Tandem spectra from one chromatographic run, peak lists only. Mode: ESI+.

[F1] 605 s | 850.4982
-----
> 146.9766 32
> 156.0934 38
> 205.1676 37
> 217.1610 42
> 226.9523 100
> 242.9238 31
> 276.3047 34
> 362.9302 30
> 394.3545 33
> 430.9120 43
> 500.3532 46
> 782.5117 62
> 786.5260 38
> 795.4762 39
-----

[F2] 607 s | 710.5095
-----
> 145.9934 26
> 164.0102 47
> 184.0685 37
> 226.9501 100
> 299.2576 31
> 333.0729 30
> 380.3218 28
> 397.3423 34
> 430.7902 28
> 547.5002 26
> 667.2362 33
> 669.2271 31
> 669.5921 31
> 710.5081 39
-----

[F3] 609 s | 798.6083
-----
> 182.0904 22
> 184.0734 86
> 185.0772 46
> 186.0761 26
> 226.9507 33
> 352.8847 22
> 598.5031 24
> 732.4963 23
> 742.5342 28
> 743.5009 47
> 743.9543 22
> 796.5934 27
> 796.6682 24
> 798.6059 100
-----

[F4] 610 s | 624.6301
-----
> 209.0834 42
> 213.1349 41
> 226.9494 44
> 253.2885 40
> 273.1398 36
> 308.9095 44
> 311.2969 42
> 312.2946 51
> 337.3369 39
> 340.3619 38
> 352.8991 45
> 621.4039 49
> 622.6028 60
> 624.6306 100
-----

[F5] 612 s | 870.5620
-----
> 121.1014 37
> 184.0736 41
> 205.7749 30
> 226.9470 67
> 283.2544 28
> 362.9254 35
> 430.9190 36
> 517.8937 29
> 731.9050 33
> 732.5001 39
> 737.4739 30
> 747.4731 29
> 802.5679 100
> 803.5672 35
-----

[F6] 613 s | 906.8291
-----
> 120.8542 17
> 205.2359 20
> 226.9486 64
> 271.2271 18
> 283.0182 18
> 350.2330 17
> 362.9247 100
> 363.9339 19
> 430.9174 91
> 498.8996 68
> 560.4018 23
> 566.8813 30
> 843.6424 25
> 850.5936 20
-----

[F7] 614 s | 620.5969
-----
> 158.9581 32
> 226.9455 33
> 311.2974 35
> 335.1417 19
> 336.3253 40
> 336.3699 22
> 337.3258 43
> 340.3601 29
> 344.8528 21
> 403.1081 21
> 473.7668 18
> 606.6123 17
> 618.5798 21
> 620.5961 100
-----

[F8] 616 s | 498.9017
-----
> 48.0290 13
> 90.9773 14
> 116.0340 14
> 134.9988 12
> 152.8282 12
> 158.9625 100
> 167.1057 12
> 226.9524 72
> 233.0827 11
> 281.8906 14
> 452.7828 13
> 496.2451 16
> 496.3005 14
> 497.3268 13
-----

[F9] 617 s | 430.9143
-----
> 47.0676 15
> 147.0395 12
> 158.9640 100
> 184.8897 11
> 226.9498 12
> 277.0991 12
> 279.1324 11
> 292.1542 14
> 312.3057 20
> 360.1516 13
> 373.2340 15
> 417.2997 12
> 429.1451 14
> 429.3146 14
-----

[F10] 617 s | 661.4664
-----
> 163.0807 9
> 193.0921 8
> 211.2174 8
> 225.0827 9
> 226.9443 15
> 299.2570 14
> 299.3027 7
> 352.9035 7
> 463.2156 8
> 538.5833 7
> 658.3536 9
> 658.6165 9
> 658.6700 8
> 661.4647 100
-----

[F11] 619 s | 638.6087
-----
> 158.9640 34
> 225.0704 33
> 226.9503 100
> 227.9530 28
> 243.0900 22
> 282.2867 18
> 283.2644 40
> 351.1457 17
> 382.3675 34
> 570.4831 31
> 572.5118 19
> 635.5745 62
> 635.6186 19
> 638.6056 85
-----

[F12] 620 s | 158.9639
-----
> 117.0539 48
> 130.0670 37
> 144.0808 44
> 145.0781 100
> 157.0817 45
-----

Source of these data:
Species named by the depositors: Bryozoan and Tunicates
Instrument: maXis
Study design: Extracts of bryozoan and tunicate invertebrates from a reef were profiled by UPLC-MS/MS for molecular networking.
Preparation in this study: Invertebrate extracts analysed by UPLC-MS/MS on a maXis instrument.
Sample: method: UPLC-MS/MS, maXis; material: invertebrate extract (bryozoan or tunicate)
Data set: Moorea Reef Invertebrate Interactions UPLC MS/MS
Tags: SILAC, Yeast
MassIVE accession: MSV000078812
